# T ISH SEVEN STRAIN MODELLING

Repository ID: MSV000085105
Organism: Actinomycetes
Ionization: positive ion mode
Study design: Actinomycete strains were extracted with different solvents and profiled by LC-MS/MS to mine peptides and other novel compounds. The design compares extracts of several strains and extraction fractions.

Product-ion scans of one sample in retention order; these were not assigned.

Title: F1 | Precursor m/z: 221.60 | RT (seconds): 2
221.60	100
202.20	58
196.79	34
202.12	16
202.28	15
196.87	12
73.58	12
196.71	10
196.75	9
73.57	9

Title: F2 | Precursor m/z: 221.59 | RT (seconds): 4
221.59	100
202.20	57
196.80	33
73.57	16
196.71	11
196.87	10
87.47	9
83.00	5
200.10	3
59.16	2

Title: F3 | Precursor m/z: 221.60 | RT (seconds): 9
221.60	100
202.19	57
196.79	34
73.57	18
196.71	11
196.87	10
87.46	7
83.01	6
184.21	5
87.44	4

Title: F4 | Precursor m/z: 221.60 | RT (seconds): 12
221.60	100
202.19	57
196.79	34
73.58	14
196.71	12
196.87	11
87.46	7
83.01	5
87.49	4
184.14	3

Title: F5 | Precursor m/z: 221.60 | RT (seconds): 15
221.60	100
202.19	57
196.79	32
202.11	15
202.28	15
73.58	12
196.71	11
196.87	10
83.01	7
87.46	6

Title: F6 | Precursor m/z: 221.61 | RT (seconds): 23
221.61	100
202.20	58
196.79	35
202.11	15
202.28	15
196.87	10
73.58	10
196.71	9
73.58	9
196.74	8

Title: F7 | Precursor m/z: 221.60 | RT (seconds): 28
221.60	100
202.19	56
196.79	33
196.87	12
73.57	11
196.74	10
87.46	7
83.01	5
196.66	3
64.64	3

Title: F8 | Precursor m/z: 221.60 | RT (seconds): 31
221.60	100
202.19	59
196.78	33
73.58	17
202.28	16
196.71	11
196.86	10
87.46	7
83.00	7
73.58	4

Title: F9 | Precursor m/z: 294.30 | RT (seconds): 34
221.60	100
202.19	56
294.29	46
196.78	32
73.57	15
196.86	11
196.70	10
87.46	7
83.01	6
184.21	3

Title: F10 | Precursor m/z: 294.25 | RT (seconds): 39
221.61	100
202.19	57
294.26	40
196.78	32
294.24	21
202.11	16
202.28	16
73.56	12
196.86	9
196.70	9

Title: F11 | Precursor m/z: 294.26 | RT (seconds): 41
221.61	100
202.19	57
294.30	48
196.78	32
73.58	16
202.28	15
202.11	15
196.70	11
196.86	9
196.73	8

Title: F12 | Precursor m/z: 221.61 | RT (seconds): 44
221.61	100
202.19	58
196.79	33
73.57	16
202.11	15
202.27	14
196.71	11
196.87	9
196.74	8
87.46	7

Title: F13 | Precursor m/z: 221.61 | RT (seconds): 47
221.61	100
202.19	60
196.78	34
202.28	16
202.11	15
73.57	11
196.86	11
196.70	10
196.74	9
73.58	9

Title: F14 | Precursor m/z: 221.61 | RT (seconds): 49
221.61	100
202.19	58
196.78	34
202.27	15
73.58	14
196.86	11
196.70	10
87.46	6
83.01	6
184.21	5

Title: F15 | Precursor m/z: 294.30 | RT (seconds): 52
221.61	100
202.19	57
294.29	49
196.78	35
73.57	17
202.28	17
202.11	14
196.70	11
196.86	10
196.73	9

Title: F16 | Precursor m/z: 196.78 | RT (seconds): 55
196.78	100
55.40	47
73.57	36
196.70	32
196.86	27
73.57	24
196.83	22
87.46	20
196.73	17
83.01	17

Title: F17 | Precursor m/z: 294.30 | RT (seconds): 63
221.61	100
202.19	58
294.30	49
196.78	33
73.58	16
202.11	15
196.86	10
196.70	10
83.01	7
87.46	6

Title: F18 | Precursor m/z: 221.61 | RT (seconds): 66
221.62	100
202.19	56
196.79	32
202.10	16
202.27	16
73.57	12
196.74	10
196.87	10
196.71	9
73.58	9

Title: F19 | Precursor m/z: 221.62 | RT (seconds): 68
221.62	100
202.19	59
196.78	34
202.10	15
73.58	14
202.27	13
196.70	11
196.86	11
196.73	8
73.58	7

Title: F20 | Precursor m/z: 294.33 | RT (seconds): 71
221.62	100
202.19	57
294.32	40
196.78	34
202.11	15
202.27	14
73.58	12
196.86	11
196.70	11
196.73	9

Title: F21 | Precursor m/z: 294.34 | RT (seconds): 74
221.61	100
202.19	58
294.29	42
196.78	33
202.27	17
202.11	16
294.26	14
73.58	13
196.70	11
196.86	11

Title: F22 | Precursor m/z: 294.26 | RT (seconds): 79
221.61	100
202.19	57
294.26	42
196.78	34
73.57	13
196.70	11
196.86	9
87.46	6
83.01	6
184.21	3

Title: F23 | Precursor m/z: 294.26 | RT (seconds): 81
221.61	100
202.19	59
294.25	50
196.78	32
202.11	16
202.28	16
73.56	16
196.70	9
196.86	8
196.83	8

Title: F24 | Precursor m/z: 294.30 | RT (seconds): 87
221.62	100
202.19	55
294.31	48
196.78	31
202.11	17
202.28	15
73.58	14
196.70	10
196.86	10
87.46	6

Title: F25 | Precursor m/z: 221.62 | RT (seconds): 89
221.62	100
202.19	57
196.78	33
73.58	15
196.70	11
196.86	10
87.46	7
83.01	5
184.14	4
195.34	3

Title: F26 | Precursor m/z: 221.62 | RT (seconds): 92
221.62	100
202.19	56
196.78	31
73.58	17
202.11	15
202.28	13
196.70	11
196.86	9
196.73	8
87.46	8

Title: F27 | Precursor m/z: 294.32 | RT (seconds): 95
221.62	100
202.19	57
294.32	50
196.78	33
73.58	16
196.70	11
196.86	10
83.00	7
87.46	6
294.39	4

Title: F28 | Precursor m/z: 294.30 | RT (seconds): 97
221.62	100
202.19	59
294.32	45
196.78	34
202.11	15
202.28	13
196.70	10
196.86	9
87.46	7
196.83	7

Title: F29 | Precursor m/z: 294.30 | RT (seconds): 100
221.62	100
202.19	57
294.29	43
196.78	33
202.11	17
202.27	16
73.57	13
196.86	11
196.70	9
87.46	7

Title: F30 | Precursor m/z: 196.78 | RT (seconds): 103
196.78	100
55.41	49
196.70	31
73.58	28
196.86	27
73.58	27
196.73	22
87.46	20
83.00	18
73.57	15

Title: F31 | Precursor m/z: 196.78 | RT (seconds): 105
196.78	100
55.41	52
73.59	50
196.86	37
196.70	32
83.00	18
87.46	17
87.48	13
129.27	11
87.43	11

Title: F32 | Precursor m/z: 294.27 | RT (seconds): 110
221.61	100
202.19	58
294.27	47
196.78	34
73.57	14
196.73	10
196.86	9
87.46	7
201.84	4
184.21	3

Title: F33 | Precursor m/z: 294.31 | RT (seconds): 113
221.62	100
202.19	56
294.29	44
196.78	34
73.57	13
196.70	11
196.86	10
87.46	6
83.01	6
183.99	4

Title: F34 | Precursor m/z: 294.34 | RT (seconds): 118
221.62	100
202.19	59
294.32	47
196.78	33
73.58	18
202.27	15
202.11	14
196.70	12
196.86	10
196.73	8

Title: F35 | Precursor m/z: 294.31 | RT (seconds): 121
221.62	100
202.19	57
294.34	43
196.78	34
202.11	15
202.27	15
294.31	13
73.59	12
196.70	11
196.86	11

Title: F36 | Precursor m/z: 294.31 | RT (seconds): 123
221.62	100
202.19	58
294.31	48
196.78	34
202.11	17
73.58	14
202.27	14
196.70	10
196.86	9
196.73	8

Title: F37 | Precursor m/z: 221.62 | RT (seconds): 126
221.63	100
202.19	58
196.78	33
202.11	16
73.58	15
202.27	15
196.70	10
196.86	10
196.73	8
196.83	8

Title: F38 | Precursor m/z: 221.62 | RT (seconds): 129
221.62	100
202.19	57
196.78	33
73.58	11
196.70	11
196.86	10
83.01	8
87.46	6
121.32	3
102.43	3

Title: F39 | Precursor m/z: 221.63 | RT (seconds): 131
221.62	100
202.19	59
196.78	34
73.58	11
196.70	11
196.86	11
87.46	7
83.01	7
161.65	3
129.43	3

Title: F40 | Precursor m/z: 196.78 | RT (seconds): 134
196.78	100
55.41	49
73.58	32
196.70	31
73.57	29
196.73	26
196.86	24
83.01	19
87.46	19
73.57	15

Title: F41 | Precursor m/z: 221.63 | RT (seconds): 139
221.62	100
202.19	56
196.78	33
202.28	15
202.11	15
73.58	13
196.86	11
196.70	10
196.73	8
83.01	7

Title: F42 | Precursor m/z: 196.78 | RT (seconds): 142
196.78	100
73.58	51
55.40	48
196.86	32
196.70	28
196.73	23
87.46	22
196.83	20
196.80	18
83.01	14

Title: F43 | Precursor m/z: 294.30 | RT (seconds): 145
221.62	100
202.19	57
294.25	46
196.79	33
73.56	15
196.87	10
196.70	8
87.46	6
83.01	6
243.72	3

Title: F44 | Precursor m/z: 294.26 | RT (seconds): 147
221.62	100
202.19	59
294.25	48
196.79	33
73.56	16
202.27	14
202.11	14
196.87	9
196.74	9
196.71	9

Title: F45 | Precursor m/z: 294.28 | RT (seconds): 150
221.62	100
202.19	58
294.30	44
196.78	32
202.27	14
202.11	14
73.58	12
196.73	10
196.86	10
196.70	9

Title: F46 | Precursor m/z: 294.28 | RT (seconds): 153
221.62	100
202.19	60
294.28	49
196.78	34
73.57	16
202.28	16
202.11	16
196.70	11
196.86	10
196.74	8

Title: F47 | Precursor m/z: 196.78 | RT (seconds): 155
196.78	100
55.40	51
73.58	51
196.86	31
196.73	29
196.70	28
87.46	20
196.80	19
83.01	19
196.83	17

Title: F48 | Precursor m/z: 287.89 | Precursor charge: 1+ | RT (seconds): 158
221.63	100
202.19	57
196.78	34
246.86	16
202.28	15
73.58	15
202.11	14
196.70	11
196.86	9
87.46	8

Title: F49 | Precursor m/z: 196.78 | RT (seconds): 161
196.78	100
55.40	51
73.58	35
196.70	31
196.73	28
196.86	24
196.83	20
83.01	20
87.46	18
73.58	13

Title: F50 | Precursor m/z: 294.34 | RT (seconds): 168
221.63	100
202.19	59
294.32	49
196.78	35
73.58	17
196.70	10
196.86	10
87.46	7
83.01	5
166.28	2

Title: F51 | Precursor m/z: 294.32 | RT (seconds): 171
221.63	100
202.19	57
294.31	45
196.79	33
202.11	16
202.28	15
73.58	12
196.87	10
196.71	10
196.74	9

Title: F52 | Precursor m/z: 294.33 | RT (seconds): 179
221.62	100
202.20	56
294.33	46
196.78	33
202.12	16
202.28	15
73.58	13
196.86	10
196.70	10
294.29	9

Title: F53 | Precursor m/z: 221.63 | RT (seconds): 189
221.63	100
202.20	57
196.78	34
202.28	14
202.12	14
73.58	12
196.70	11
196.86	9
73.58	8
87.46	8

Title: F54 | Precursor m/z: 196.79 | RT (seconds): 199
196.79	100
55.41	50
73.57	47
196.87	31
196.71	28
196.74	23
87.46	21
196.84	20
83.01	13
184.22	13

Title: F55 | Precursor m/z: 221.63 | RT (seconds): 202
221.63	100
202.20	58
196.79	34
202.12	15
202.28	15
73.57	13
196.71	10
196.87	10
196.74	9
73.58	8

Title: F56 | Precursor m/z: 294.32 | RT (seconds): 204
221.63	100
202.20	57
294.30	43
196.79	33
202.12	15
202.28	14
294.27	13
196.87	10
196.74	9
196.71	9

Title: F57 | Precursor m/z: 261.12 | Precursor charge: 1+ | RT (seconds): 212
221.63	100
202.20	58
196.79	34
73.57	15
196.87	10
136.07	6
87.46	6
83.01	5
114.55	3
90.28	3

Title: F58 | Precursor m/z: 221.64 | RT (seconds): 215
221.64	100
202.20	56
196.79	32
73.56	16
202.29	14
202.12	14
196.71	10
196.87	10
87.46	8
196.74	8

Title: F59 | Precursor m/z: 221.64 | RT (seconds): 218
221.64	100
202.21	59
196.79	33
202.12	15
73.57	15
202.29	13
196.71	12
196.87	10
196.74	9
87.46	7

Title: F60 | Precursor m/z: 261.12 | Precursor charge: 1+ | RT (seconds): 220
221.63	100
202.20	58
196.79	33
202.12	15
202.29	14
73.58	13
196.87	12
196.71	9
87.46	8
196.74	7

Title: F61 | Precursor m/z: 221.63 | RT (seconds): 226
221.63	100
202.21	56
196.78	34
202.12	16
196.86	11
73.58	11
196.70	10
87.46	7
83.01	5
184.25	4

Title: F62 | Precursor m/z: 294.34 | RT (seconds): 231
221.63	100
202.21	56
294.34	44
196.79	33
73.59	12
196.87	12
196.71	11
87.46	8
83.01	5
87.44	3

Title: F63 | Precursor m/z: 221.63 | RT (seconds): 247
221.63	100
202.21	57
196.79	34
196.71	13
73.58	12
196.87	11
87.46	8
83.01	6
90.27	3
88.72	3

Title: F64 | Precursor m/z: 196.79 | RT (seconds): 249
196.79	100
55.41	53
73.59	40
196.71	34
196.87	31
196.74	26
196.84	24
87.46	22
83.01	17
196.89	15

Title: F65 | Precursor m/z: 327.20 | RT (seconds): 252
221.64	100
202.21	55
294.29	40
196.79	33
202.29	17
202.13	15
196.71	11
196.87	11
196.74	7
87.46	7

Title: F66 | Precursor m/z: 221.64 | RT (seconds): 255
221.64	100
202.20	57
196.79	33
202.12	14
202.29	14
73.58	12
196.87	11
196.71	10
196.74	8
73.57	8

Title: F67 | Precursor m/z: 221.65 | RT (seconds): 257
221.65	100
202.21	57
196.79	34
202.12	16
202.29	15
73.57	14
196.87	10
196.71	9
83.01	6
87.46	6

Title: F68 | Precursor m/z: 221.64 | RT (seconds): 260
221.64	100
202.21	56
196.79	32
73.58	15
196.87	12
196.71	10
87.46	7
83.01	6
87.49	4
90.28	4

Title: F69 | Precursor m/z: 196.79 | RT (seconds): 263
196.79	100
55.41	50
73.58	36
196.71	28
196.87	26
196.74	24
73.58	23
196.84	18
83.01	17
87.46	16

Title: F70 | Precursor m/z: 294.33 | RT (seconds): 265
221.64	100
202.21	58
294.33	48
196.79	31
73.58	17
202.29	16
202.12	15
196.87	12
196.71	9
196.74	8

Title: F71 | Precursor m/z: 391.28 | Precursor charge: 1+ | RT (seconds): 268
221.64	100
202.20	59
294.33	50
196.79	33
332.04	18
149.02	17
202.12	15
202.29	15
196.71	12
196.87	11

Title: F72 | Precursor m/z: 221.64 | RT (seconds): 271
221.64	100
202.21	58
196.79	33
73.58	15
196.71	11
196.87	9
87.46	7
83.01	5
184.28	3
58.97	3

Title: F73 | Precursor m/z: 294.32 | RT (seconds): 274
221.64	100
202.21	58
294.30	42
196.79	32
73.58	13
196.71	11
196.87	10
83.01	6
87.46	5
87.44	3

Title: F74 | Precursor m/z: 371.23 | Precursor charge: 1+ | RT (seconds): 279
221.64	100
202.21	57
294.32	46
196.79	32
332.03	19
202.29	16
202.13	16
196.71	10
196.87	9
133.09	8

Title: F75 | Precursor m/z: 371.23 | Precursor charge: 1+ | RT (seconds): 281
221.64	100
202.21	57
294.32	51
196.79	33
332.04	18
202.13	15
202.29	14
196.87	11
196.71	9
196.74	8

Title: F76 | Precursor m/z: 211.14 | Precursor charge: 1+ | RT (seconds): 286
202.21	100
196.79	60
183.15	35
202.30	28
202.13	25
73.58	18
196.87	17
196.71	17
83.01	14
196.74	14

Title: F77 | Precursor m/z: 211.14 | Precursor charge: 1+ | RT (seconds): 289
202.21	100
196.79	59
183.15	37
202.30	31
202.13	28
73.57	25
196.87	18
196.71	18
196.74	16
83.01	12

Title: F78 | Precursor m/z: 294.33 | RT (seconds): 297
221.64	100
202.21	56
294.30	46
196.79	34
202.30	16
202.13	16
73.58	13
294.33	12
196.71	10
196.87	10

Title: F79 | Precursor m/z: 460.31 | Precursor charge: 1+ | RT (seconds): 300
221.64	100
415.25	100
202.21	55
294.32	47
196.79	32
332.05	18
202.30	17
202.13	16
196.71	10
196.87	10

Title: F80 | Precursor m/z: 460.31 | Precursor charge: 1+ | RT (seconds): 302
415.25	100
221.64	96
202.21	55
294.32	44
196.80	34
332.05	17
202.13	15
202.30	14
196.72	10
196.88	9

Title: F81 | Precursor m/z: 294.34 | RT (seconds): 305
221.64	100
202.21	57
294.33	47
196.80	35
73.58	16
202.13	15
202.30	14
196.72	10
196.88	9
294.30	8

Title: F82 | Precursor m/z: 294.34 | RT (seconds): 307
221.63	100
202.21	55
294.28	36
196.80	33
196.72	10
196.88	9
87.47	7
83.01	6
273.52	3
201.86	3

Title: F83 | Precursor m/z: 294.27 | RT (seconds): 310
221.64	100
202.21	57
294.28	47
196.80	33
202.29	16
73.57	16
202.13	14
196.88	10
196.72	9
196.75	7

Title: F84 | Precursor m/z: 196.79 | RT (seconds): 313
196.79	100
55.41	47
73.58	33
196.71	32
196.87	32
87.46	21
83.01	18
184.22	12
138.03	8
84.54	7

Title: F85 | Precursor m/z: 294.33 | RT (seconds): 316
221.64	100
202.21	56
294.28	50
196.80	34
73.57	17
196.87	10
196.71	10
87.46	6
83.01	5
184.30	3

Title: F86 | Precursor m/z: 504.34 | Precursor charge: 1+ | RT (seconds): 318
221.64	100
459.28	84
202.22	58
294.33	47
196.79	34
332.04	18
202.30	15
202.13	15
196.87	12
196.71	11

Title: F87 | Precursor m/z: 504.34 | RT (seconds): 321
221.64	100
459.28	71
202.21	56
294.33	41
196.80	34
332.04	18
202.13	15
202.30	15
196.87	11
196.72	11

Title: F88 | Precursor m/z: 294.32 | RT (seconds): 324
221.64	100
202.21	57
294.31	49
196.80	34
73.58	16
202.13	15
202.30	15
196.72	11
196.88	10
87.47	8

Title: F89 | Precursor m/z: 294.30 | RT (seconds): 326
221.65	100
202.21	57
294.32	46
196.80	34
73.58	16
196.72	10
196.88	10
87.46	7
83.02	6
87.49	4

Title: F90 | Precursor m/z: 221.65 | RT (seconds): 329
221.65	100
202.22	57
196.79	33
202.30	18
73.57	17
202.13	16
196.87	11
196.71	11
87.46	7
83.01	6

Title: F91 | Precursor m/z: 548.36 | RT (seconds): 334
503.31	100
221.63	81
202.22	46
294.30	37
196.80	27
332.04	15
202.30	13
196.72	9
196.88	7
459.28	5

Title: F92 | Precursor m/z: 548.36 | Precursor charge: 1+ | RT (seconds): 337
221.62	100
503.31	92
202.22	57
294.30	46
196.80	35
332.03	18
202.30	16
202.13	14
196.88	11
196.71	9

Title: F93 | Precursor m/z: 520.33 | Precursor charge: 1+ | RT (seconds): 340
221.63	100
202.22	58
294.31	53
196.79	34
332.03	19
202.14	14
202.31	13
196.71	10
196.87	10
196.75	9

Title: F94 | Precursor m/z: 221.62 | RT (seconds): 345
221.62	100
202.22	60
196.80	34
202.31	14
202.14	13
73.58	11
196.72	10
196.88	10
87.47	9
196.75	8

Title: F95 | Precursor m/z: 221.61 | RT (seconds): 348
221.61	100
202.22	56
196.80	32
202.14	16
73.58	15
202.31	14
196.72	10
196.88	9
196.75	9
87.47	6

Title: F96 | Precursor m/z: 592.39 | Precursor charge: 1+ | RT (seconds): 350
221.62	100
547.33	95
202.22	59
294.30	47
196.80	32
332.02	18
202.31	17
202.14	15
196.88	10
196.72	10

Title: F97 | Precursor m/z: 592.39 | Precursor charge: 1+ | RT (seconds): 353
221.60	100
547.33	58
202.22	56
294.29	50
196.80	34
332.02	20
202.14	15
202.31	14
196.72	10
196.88	9

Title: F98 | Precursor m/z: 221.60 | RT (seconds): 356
221.61	100
202.22	57
196.80	32
202.30	15
202.14	14
73.58	14
196.72	10
196.88	10
196.75	8
87.47	7

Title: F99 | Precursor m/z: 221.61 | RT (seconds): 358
221.62	100
202.22	59
196.81	34
73.58	17
202.14	16
202.31	15
196.73	12
196.89	9
196.76	7
87.47	7

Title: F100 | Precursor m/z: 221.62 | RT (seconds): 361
221.62	100
202.22	56
196.80	34
73.58	17
202.31	16
202.14	16
196.88	11
196.72	11
196.75	8
196.85	6
